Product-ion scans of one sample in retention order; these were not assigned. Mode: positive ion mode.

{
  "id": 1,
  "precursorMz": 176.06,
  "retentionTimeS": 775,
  "masses": [176.144],
  "heights": [100]
}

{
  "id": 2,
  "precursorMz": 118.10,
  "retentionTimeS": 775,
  "masses": [55.935,56.049,58.066,59.072,59.930,72.936],
  "heights": [3,2,100,30,10,8]
}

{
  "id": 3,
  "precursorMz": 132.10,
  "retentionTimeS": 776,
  "masses": [56.051,62.930,72.938,103.961],
  "heights": [11,100,17,27]
}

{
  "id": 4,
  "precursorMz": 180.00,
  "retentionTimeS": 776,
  "masses": [73.031,108.080],
  "heights": [100,81]
}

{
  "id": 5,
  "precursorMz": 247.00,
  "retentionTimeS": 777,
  "masses": [91.055,117.069,124.084,145.101,165.081,174.063,187.155,201.119,201.131,229.148],
  "heights": [30,15,12,29,18,18,38,15,15,100]
}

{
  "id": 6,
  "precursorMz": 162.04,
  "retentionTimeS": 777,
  "masses": [70.065,73.028,98.963,99.982,116.071,119.040,133.067],
  "heights": [12,100,11,5,57,3,6]
}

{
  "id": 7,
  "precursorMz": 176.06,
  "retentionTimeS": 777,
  "masses": [176.065,176.072],
  "heights": [100,60]
}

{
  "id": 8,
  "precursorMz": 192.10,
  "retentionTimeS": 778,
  "masses": [133.064],
  "heights": [100]
}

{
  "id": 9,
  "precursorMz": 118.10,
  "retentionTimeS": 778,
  "masses": [55.935,58.065,59.072,59.929,72.936,76.930,89.939],
  "heights": [4,100,26,8,4,3,3]
}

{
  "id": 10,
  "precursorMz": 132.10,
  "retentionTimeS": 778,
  "masses": [62.929,90.901,103.952,103.964],
  "heights": [100,16,6,23]
}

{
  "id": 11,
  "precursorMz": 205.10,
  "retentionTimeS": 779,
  "masses": [91.051,105.069,115.056,117.069,123.078,128.062,129.077,149.018,169.099,187.141],
  "heights": [68,34,53,73,100,75,37,40,43,45]
}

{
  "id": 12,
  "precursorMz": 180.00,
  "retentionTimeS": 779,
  "masses": [77.039,97.941,138.090],
  "heights": [19,42,100]
}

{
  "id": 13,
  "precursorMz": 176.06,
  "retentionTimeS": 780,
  "masses": [57.935,130.052,149.108],
  "heights": [33,100,54]
}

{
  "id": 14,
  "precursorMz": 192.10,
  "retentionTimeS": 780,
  "masses": [192.104,192.124,192.143,192.185],
  "heights": [100,50,12,12]
}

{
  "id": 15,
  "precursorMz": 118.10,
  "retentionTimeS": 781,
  "masses": [55.934,58.064,59.072,59.930,61.926,72.934,76.933,89.936],
  "heights": [6,100,29,10,6,13,10,9]
}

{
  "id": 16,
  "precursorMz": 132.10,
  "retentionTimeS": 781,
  "masses": [61.933,62.928,63.928,103.953],
  "heights": [12,100,12,35]
}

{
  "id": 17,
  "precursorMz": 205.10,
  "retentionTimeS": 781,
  "masses": [67.055,79.052,91.055,107.052,121.100,123.081,129.070,133.100,145.103,177.163],
  "heights": [31,34,78,39,42,98,100,29,68,33]
}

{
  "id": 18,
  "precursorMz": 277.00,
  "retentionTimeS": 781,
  "masses": [93.069,105.068,126.020,145.106,179.938,199.154,204.982,221.138,259.057,259.205],
  "heights": [35,50,85,36,40,56,38,100,42,32]
}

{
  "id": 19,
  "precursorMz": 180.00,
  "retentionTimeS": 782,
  "masses": [91.054],
  "heights": [100]
}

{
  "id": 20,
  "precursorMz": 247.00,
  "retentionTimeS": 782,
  "masses": [117.069,121.100,171.114,187.108,187.146,211.150,218.023,229.137,229.157,229.197],
  "heights": [30,31,100,71,57,30,31,42,37,32]
}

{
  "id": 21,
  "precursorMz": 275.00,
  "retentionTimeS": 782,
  "masses": [55.053,131.094,133.104,157.100,171.097,171.118,173.135,199.147,219.066,257.174],
  "heights": [22,9,25,14,49,14,7,15,12,100]
}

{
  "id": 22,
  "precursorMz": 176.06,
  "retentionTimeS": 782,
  "masses": [176.122,176.139,176.148],
  "heights": [16,100,49]
}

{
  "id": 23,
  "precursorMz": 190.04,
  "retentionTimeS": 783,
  "masses": [148.896],
  "heights": [100]
}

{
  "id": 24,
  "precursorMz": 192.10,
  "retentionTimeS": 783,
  "masses": [92.058,130.072,135.100,136.122],
  "heights": [49,20,60,100]
}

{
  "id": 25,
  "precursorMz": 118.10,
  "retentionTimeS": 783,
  "masses": [55.935,57.928,58.064,59.072,59.930,61.927,72.938,76.932],
  "heights": [10,4,100,22,10,4,17,20]
}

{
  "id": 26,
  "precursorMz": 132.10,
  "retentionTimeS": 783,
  "masses": [62.929,77.039,103.954],
  "heights": [100,18,56]
}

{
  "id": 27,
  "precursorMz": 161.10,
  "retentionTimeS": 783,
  "masses": [59.932,91.055,105.070,117.072,118.048,119.087,133.065,133.103,143.089,146.065],
  "heights": [36,44,100,58,33,67,44,35,37,37]
}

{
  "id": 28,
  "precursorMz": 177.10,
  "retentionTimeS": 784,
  "masses": [65.042,77.043,91.052,93.034,94.899,119.081,121.027,121.098,135.925,149.024],
  "heights": [58,25,36,22,36,26,36,36,38,100]
}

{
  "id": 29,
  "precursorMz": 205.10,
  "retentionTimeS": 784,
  "masses": [77.034,91.052,95.081,105.069,115.054,119.087,144.088,145.099,149.026,149.129],
  "heights": [33,100,93,78,51,42,34,46,47,47]
}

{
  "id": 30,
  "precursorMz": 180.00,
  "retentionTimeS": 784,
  "masses": [73.026,96.090,134.104],
  "heights": [100,57,68]
}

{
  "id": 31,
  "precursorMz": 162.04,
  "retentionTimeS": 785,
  "masses": [58.944,70.069,72.046,73.029,99.964,116.073,132.077,134.070,144.083,146.091],
  "heights": [3,10,9,100,6,21,10,10,4,18]
}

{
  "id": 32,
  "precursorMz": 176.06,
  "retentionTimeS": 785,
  "masses": [134.098,146.098,160.118],
  "heights": [34,36,100]
}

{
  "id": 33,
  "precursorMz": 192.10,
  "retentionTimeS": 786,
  "masses": [91.050,136.117],
  "heights": [61,100]
}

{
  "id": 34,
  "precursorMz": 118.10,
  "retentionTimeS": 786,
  "masses": [57.889,58.065,59.071,59.930,71.927,72.937,76.936,89.936],
  "heights": [6,100,13,8,7,8,2,11]
}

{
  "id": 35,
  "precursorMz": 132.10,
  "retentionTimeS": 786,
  "masses": [61.929,62.928,73.935,86.097,89.941,90.944,102.954,103.955,113.960,117.066],
  "heights": [31,100,17,4,37,23,15,72,16,21]
}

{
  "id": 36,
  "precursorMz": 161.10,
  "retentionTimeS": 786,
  "masses": [77.038,79.055,91.048,116.074,131.087,133.066,133.097],
  "heights": [20,31,55,25,13,100,80]
}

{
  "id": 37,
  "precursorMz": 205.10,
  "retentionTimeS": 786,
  "masses": [91.055,93.070,105.074,115.049,119.091,123.080,132.088,133.067,149.017,159.115],
  "heights": [74,38,100,63,85,32,22,34,48,92]
}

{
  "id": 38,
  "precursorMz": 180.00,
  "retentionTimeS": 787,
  "masses": [180.101,180.145],
  "heights": [64,100]
}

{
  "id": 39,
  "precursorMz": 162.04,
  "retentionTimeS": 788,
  "masses": [57.932,70.059,72.044,73.027,116.071,120.085,127.973,146.098],
  "heights": [4,2,12,100,72,9,3,20]
}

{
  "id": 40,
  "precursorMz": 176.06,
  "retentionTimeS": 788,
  "masses": [103.050,131.085,146.107,149.102],
  "heights": [22,100,79,53]
}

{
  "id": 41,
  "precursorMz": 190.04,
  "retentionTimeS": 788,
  "masses": [148.902],
  "heights": [100]
}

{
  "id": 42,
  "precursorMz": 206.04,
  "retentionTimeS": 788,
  "masses": [73.026],
  "heights": [100]
}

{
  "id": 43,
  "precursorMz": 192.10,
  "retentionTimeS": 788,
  "masses": [105.067,122.101],
  "heights": [93,100]
}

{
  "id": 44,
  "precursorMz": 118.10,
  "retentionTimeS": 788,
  "masses": [57.057,58.065,59.072,59.930,61.928,72.082,72.933,72.941,76.931,76.935],
  "heights": [4,100,27,6,3,4,5,3,7,15]
}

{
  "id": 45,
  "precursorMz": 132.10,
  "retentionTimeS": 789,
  "masses": [62.930,103.954],
  "heights": [100,55]
}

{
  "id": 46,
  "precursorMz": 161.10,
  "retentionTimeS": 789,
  "masses": [77.039,79.050,91.057,105.070,119.082,119.091,127.050,133.063,146.080,161.096],
  "heights": [41,53,84,56,28,13,7,50,35,100]
}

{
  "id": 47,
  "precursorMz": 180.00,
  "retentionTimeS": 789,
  "masses": [96.088,122.102,137.136,138.094,138.142,162.139],
  "heights": [100,34,24,48,48,78]
}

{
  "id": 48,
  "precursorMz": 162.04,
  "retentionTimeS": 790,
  "masses": [70.066,73.029,116.071,147.095],
  "heights": [8,100,69,18]
}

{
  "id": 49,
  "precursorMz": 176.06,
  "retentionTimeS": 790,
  "masses": [73.024,91.052,92.057,134.101,146.099],
  "heights": [28,32,16,38,100]
}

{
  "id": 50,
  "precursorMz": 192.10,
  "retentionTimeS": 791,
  "masses": [105.069,117.061],
  "heights": [100,35]
}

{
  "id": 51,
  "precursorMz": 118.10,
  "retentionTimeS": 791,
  "masses": [55.938,58.065,59.073,59.931,72.941,76.931,89.941],
  "heights": [7,100,27,17,14,19,4]
}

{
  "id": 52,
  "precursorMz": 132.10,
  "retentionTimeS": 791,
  "masses": [55.934,62.929,72.934,103.957],
  "heights": [11,100,8,34]
}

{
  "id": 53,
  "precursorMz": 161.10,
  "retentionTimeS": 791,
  "masses": [77.034,91.056,105.065,117.069,118.076,119.087,133.062,146.086],
  "heights": [12,100,43,30,61,46,48,51]
}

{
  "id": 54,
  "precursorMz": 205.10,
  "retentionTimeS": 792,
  "masses": [115.055,117.072,119.087,128.063,130.081,131.085,135.112,149.025,159.116,187.144],
  "heights": [67,88,62,43,100,43,44,46,97,51]
}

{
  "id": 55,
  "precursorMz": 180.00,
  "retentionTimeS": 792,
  "masses": [73.029,134.093],
  "heights": [100,54]
}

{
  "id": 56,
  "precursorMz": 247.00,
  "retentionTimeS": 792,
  "masses": [55.055,119.094,124.092,149.138,187.142,201.158,229.093,229.132,229.146,229.194],
  "heights": [65,32,25,36,60,21,56,100,45,78]
}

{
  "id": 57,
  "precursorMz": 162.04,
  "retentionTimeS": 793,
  "masses": [70.068,72.045,73.027,73.052,98.958,116.068,116.079,144.069],
  "heights": [13,11,100,7,25,49,23,6]
}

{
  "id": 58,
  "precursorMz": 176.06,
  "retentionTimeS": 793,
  "masses": [93.900,147.092],
  "heights": [80,100]
}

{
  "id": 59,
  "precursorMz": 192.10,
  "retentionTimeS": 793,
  "masses": [97.099,119.046,131.071,133.065,192.098],
  "heights": [100,83,29,29,35]
}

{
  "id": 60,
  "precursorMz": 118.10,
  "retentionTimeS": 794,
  "masses": [55.933,57.940,58.065,59.073,59.928,61.927,71.928,72.938,75.944,76.932],
  "heights": [7,2,100,27,24,7,11,6,5,30]
}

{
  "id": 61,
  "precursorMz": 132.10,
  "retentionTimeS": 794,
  "masses": [61.925,62.927,67.935,71.927,72.942,103.955],
  "heights": [26,100,4,18,22,46]
}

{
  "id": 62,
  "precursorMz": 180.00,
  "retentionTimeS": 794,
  "masses": [138.136,139.003],
  "heights": [100,100]
}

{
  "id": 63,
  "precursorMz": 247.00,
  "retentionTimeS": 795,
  "masses": [95.086,124.086,145.105,149.095,157.095,165.083,201.128,229.132,229.188,239.178],
  "heights": [21,100,40,80,27,28,78,99,50,51]
}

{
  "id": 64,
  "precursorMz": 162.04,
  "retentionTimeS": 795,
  "masses": [70.065,73.029,115.053,116.068,116.073,131.074,132.077,134.063,144.062,146.095],
  "heights": [11,100,9,33,16,12,19,6,13,10]
}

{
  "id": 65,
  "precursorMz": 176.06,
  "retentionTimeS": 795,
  "masses": [93.898,130.064,160.110,161.127],
  "heights": [100,34,56,56]
}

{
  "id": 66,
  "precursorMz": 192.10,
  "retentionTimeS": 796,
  "masses": [77.047,115.056,136.124,146.101],
  "heights": [54,22,72,100]
}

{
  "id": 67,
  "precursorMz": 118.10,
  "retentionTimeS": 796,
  "masses": [58.064,59.074,59.929,61.928,71.927,72.048,72.936,76.934],
  "heights": [100,32,11,12,4,5,5,20]
}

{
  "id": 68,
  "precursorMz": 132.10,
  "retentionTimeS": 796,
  "masses": [61.928,62.929,103.957,117.062],
  "heights": [12,100,69,6]
}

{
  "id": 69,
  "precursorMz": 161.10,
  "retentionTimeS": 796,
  "masses": [57.933,90.048,91.060,115.052,119.082,119.087,128.064,133.060,133.102,161.097],
  "heights": [39,36,100,55,28,42,87,29,59,97]
}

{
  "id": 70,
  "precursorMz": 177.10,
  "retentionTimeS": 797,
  "masses": [77.041,91.053,93.071,94.898,115.052,117.067,121.099,135.926,159.076,159.116],
  "heights": [50,43,34,53,45,85,100,49,68,53]
}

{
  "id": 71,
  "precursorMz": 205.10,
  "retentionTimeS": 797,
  "masses": [82.983,91.052,105.065,109.058,121.104,123.080,131.088,145.101,149.016,163.107],
  "heights": [28,59,63,43,34,91,35,43,100,26]
}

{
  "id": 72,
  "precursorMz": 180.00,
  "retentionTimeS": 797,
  "masses": [77.040,139.013],
  "heights": [14,100]
}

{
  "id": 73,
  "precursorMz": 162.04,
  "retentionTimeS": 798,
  "masses": [57.932,70.066,73.029,92.060,98.962,99.970,116.069,126.966,146.095],
  "heights": [3,17,100,10,17,18,26,3,29]
}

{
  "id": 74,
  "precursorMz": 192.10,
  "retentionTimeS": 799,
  "masses": [105.072,192.098],
  "heights": [99,100]
}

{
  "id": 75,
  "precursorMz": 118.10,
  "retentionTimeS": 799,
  "masses": [55.935,58.065,59.073,59.931,61.928,72.937,72.944,76.931],
  "heights": [5,100,30,14,8,4,5,11]
}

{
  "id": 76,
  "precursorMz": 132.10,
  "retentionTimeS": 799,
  "masses": [61.929,62.929,72.934,77.038,90.905,103.955,132.103],
  "heights": [8,100,3,6,36,37,12]
}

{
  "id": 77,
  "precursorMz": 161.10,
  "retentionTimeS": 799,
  "masses": [69.071,77.042,79.052,91.055,93.065,105.067,119.077,119.086,131.085,133.063],
  "heights": [29,41,41,88,33,71,13,26,40,100]
}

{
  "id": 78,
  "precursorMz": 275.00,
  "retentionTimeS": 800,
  "masses": [69.070,79.057,97.098,125.094,153.089,171.100,172.103,257.174,258.175,258.189],
  "heights": [9,10,12,21,9,66,12,100,30,10]
}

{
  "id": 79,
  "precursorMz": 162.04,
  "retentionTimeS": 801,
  "masses": [70.066,73.028,77.042,78.041,98.961,116.064,116.074,132.086,134.065,146.099],
  "heights": [30,100,5,5,16,38,16,12,6,24]
}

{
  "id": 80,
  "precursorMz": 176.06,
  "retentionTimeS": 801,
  "masses": [91.053,109.993,132.042,134.928,145.095],
  "heights": [79,29,95,64,100]
}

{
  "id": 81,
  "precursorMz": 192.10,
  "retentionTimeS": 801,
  "masses": [91.061,105.068,119.088,128.052,136.122,146.061],
  "heights": [98,88,56,58,100,93]
}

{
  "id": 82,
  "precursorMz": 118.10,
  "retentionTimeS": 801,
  "masses": [57.935,58.066,59.073,59.930,61.924,72.937,72.943,76.931,76.937,89.942],
  "heights": [4,100,26,30,9,5,4,18,4,5]
}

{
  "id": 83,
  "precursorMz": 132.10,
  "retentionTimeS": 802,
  "masses": [61.927,62.929,62.939,73.935,90.057,90.902,102.954,103.958,117.068],
  "heights": [3,100,21,6,12,22,17,20,14]
}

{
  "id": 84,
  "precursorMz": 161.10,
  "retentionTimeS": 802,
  "masses": [55.935,65.036,77.035,91.056,93.071,117.074,118.067,119.087,119.956,133.101],
  "heights": [7,8,61,100,39,22,22,33,44,17]
}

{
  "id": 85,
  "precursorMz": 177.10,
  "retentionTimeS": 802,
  "masses": [57.933,79.054,91.055,94.900,105.068,121.099,131.088,135.926,149.024,159.078],
  "heights": [27,34,39,74,31,47,26,59,100,29]
}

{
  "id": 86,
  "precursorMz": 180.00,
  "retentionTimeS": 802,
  "masses": [135.117],
  "heights": [100]
}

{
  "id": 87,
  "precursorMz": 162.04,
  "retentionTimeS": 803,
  "masses": [57.934,58.946,70.064,73.028,116.073,126.969,131.071,134.063,144.074,146.090],
  "heights": [12,6,28,100,53,9,6,7,13,7]
}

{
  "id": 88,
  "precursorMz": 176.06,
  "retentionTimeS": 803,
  "masses": [135.123,146.091,160.115],
  "heights": [96,100,70]
}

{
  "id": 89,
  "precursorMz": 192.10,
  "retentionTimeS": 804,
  "masses": [81.067,91.054,109.064,116.059,120.090,146.070],
  "heights": [8,53,38,74,10,100]
}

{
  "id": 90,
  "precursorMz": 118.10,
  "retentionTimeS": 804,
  "masses": [55.939,58.064,59.072,59.929,61.927,71.930,72.079,72.937,76.931,99.968],
  "heights": [4,100,27,14,8,4,3,13,18,4]
}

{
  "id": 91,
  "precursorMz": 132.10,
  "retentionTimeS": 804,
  "masses": [61.928,62.929,90.900,102.950,103.956],
  "heights": [16,100,19,12,35]
}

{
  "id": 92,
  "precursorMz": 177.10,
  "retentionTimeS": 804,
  "masses": [65.038,79.053,91.054,94.899,119.083,121.026,121.100,129.067,135.927,149.023],
  "heights": [11,47,53,26,17,35,12,12,61,100]
}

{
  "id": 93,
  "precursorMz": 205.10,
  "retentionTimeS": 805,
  "masses": [91.052,95.086,96.953,117.071,121.102,123.079,131.088,145.100,149.025,149.097],
  "heights": [5,5,6,6,6,100,6,7,6,9]
}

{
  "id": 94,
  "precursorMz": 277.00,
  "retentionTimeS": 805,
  "masses": [79.053,91.053,93.072,95.085,135.112,147.037,147.112,149.093,179.104,249.191],
  "heights": [86,52,53,54,64,67,100,67,55,87]
}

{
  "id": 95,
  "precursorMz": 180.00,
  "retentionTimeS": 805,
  "masses": [52.949,77.041,134.074,135.078,136.074,165.072],
  "heights": [16,38,99,100,100,55]
}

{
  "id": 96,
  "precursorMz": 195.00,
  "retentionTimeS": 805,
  "masses": [51.024,65.038,77.038,93.035,95.049,121.028,123.082,149.059,163.076,167.069],
  "heights": [6,10,54,19,78,79,13,37,10,100]
}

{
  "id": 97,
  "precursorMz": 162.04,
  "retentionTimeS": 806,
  "masses": [57.931,58.943,70.066,72.039,73.028,92.056,116.051,116.067,144.071,146.101],
  "heights": [6,6,21,9,100,9,12,28,10,10]
}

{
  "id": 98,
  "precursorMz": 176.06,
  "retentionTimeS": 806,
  "masses": [91.050,93.896,105.069,106.073,146.097],
  "heights": [53,13,42,57,100]
}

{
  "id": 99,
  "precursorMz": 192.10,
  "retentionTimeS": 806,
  "masses": [79.052,91.053,119.049,192.100],
  "heights": [34,100,42,26]
}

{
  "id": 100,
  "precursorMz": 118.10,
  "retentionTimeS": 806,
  "masses": [55.935,57.935,58.065,58.943,59.072,59.929,71.932,72.940,76.929,76.936],
  "heights": [4,6,100,5,21,12,3,15,12,11]
}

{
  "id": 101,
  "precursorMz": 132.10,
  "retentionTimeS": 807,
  "masses": [61.930,62.929,90.901,102.950,103.953],
  "heights": [5,100,25,21,10]
}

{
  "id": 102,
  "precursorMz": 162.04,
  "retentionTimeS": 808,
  "masses": [70.066,73.028,98.962,106.071,116.073,131.073,133.065,144.073,146.091],
  "heights": [31,100,20,3,41,7,4,4,30]
}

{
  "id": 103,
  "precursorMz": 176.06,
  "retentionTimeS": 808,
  "masses": [93.899,160.113],
  "heights": [100,78]
}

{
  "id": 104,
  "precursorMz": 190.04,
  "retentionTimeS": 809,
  "masses": [130.060],
  "heights": [100]
}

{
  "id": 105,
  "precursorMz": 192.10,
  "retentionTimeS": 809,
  "masses": [91.052],
  "heights": [100]
}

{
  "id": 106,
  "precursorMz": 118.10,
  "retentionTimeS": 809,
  "masses": [55.934,57.934,58.065,59.073,59.930,61.928,72.079,72.935,76.931],
  "heights": [4,9,100,23,16,6,3,7,12]
}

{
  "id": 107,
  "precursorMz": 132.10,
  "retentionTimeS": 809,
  "masses": [55.933,62.929,86.099,102.954,103.957],
  "heights": [8,100,8,6,29]
}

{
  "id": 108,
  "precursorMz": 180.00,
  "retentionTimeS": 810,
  "masses": [79.052],
  "heights": [100]
}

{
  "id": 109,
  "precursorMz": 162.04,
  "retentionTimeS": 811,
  "masses": [58.941,70.066,72.047,73.028,88.078,98.957,99.968,116.073,134.067,134.103],
  "heights": [8,23,16,100,15,13,24,48,9,9]
}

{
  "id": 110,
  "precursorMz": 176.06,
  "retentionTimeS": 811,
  "masses": [100.956,134.102],
  "heights": [43,100]
}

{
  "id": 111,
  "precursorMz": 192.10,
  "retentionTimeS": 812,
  "masses": [107.084,150.904],
  "heights": [100,79]
}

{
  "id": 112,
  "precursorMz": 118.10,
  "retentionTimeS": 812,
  "masses": [58.064,59.072,59.930,61.926,61.933,71.929,72.077,72.940,76.933],
  "heights": [100,45,17,4,4,5,5,5,27]
}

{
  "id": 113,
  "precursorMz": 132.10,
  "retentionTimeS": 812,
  "masses": [62.927,63.927,89.935,103.953],
  "heights": [100,3,12,73]
}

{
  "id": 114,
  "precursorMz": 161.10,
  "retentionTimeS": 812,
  "masses": [65.037,81.071,91.053,105.067,115.054,117.067,119.089,131.085,133.062,146.083],
  "heights": [12,13,44,100,8,35,16,74,62,22]
}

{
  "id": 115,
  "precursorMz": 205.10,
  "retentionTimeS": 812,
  "masses": [67.053,105.072,121.099,123.079,145.099,149.019,149.032,172.122,177.128,187.150],
  "heights": [5,5,4,100,10,5,10,7,9,5]
}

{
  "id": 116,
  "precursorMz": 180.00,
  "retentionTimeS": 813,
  "masses": [138.136],
  "heights": [100]
}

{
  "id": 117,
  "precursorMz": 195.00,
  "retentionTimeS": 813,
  "masses": [65.039,77.037,93.037,95.047,121.027,139.036,149.060,163.074,167.070,170.826],
  "heights": [20,51,6,95,86,7,48,14,100,7]
}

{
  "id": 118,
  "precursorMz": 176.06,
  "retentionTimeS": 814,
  "masses": [115.050,160.106],
  "heights": [100,59]
}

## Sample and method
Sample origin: Mus musculus
Acquired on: ABI Sciex 5600 TripleTOF
This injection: genotype: Ahr heterozygous (Ahr+/-); material: serum; treatment: none (chow diet); chromatography: Reversed phase; ACQUITY UPLC BEH C18 (100 x 2.1mm,1.7um)
Project: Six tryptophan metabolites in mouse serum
